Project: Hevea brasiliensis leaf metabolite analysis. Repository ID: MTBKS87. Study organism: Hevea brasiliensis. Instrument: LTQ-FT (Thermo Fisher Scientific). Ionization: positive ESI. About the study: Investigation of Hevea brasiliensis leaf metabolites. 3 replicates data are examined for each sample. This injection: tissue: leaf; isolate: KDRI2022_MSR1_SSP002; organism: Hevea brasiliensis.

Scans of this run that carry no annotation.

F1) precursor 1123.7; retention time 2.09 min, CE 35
994.6:8 1065.6:100 1105.6:23

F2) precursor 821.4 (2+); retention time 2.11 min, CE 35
668.6:72 682.5:100 739.0:59 804.2:85 812.4:47 813.1:71 1133.5:48 1169.4:49 1226.6:58 1246.7:50

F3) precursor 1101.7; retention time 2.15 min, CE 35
339.1:6 485.3:12 486.2:9 607.3:8 647.4:27 665.3:100 891.4:6 892.4:5 1043.3:10 1083.7:28

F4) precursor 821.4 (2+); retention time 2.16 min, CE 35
668.6:69 677.2:38 682.6:83 739.1:43 804.2:71 812.6:100 1133.6:38 1169.5:47 1226.5:42 1246.6:41

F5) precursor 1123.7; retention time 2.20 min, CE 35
994.6:7 1065.6:100 1105.7:23

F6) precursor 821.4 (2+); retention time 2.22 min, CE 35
668.5:60 677.1:28 682.5:77 739.1:35 804.7:45 812.8:100 1133.6:28 1169.4:31 1226.6:46 1246.6:32

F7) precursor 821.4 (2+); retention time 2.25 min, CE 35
668.5:62 677.0:35 682.5:80 725.0:42 804.2:58 812.7:100 1133.5:32 1169.4:36 1226.6:48 1246.6:47

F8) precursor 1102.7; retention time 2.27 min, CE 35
485.2:10 486.2:14 608.3:13 647.3:19 648.4:23 665.3:63 666.3:100 892.4:13 1044.3:28 1084.4:32

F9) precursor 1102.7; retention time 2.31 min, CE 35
485.2:12 486.3:13 647.3:20 648.4:25 665.3:56 666.3:100 892.4:11 893.4:15 1044.3:20 1084.7:44

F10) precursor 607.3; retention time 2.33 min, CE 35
363.2:9 395.3:100 396.4:9

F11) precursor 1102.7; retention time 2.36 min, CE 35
339.2:9 485.4:15 486.3:14 487.3:9 647.3:16 648.3:37 665.3:77 666.4:100 1044.4:32 1084.6:54

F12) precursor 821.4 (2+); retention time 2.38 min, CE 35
668.4:67 682.2:64 733.7:44 799.1:50 804.3:49 812.7:100 1133.5:33 1169.5:50 1226.5:54 1246.7:57
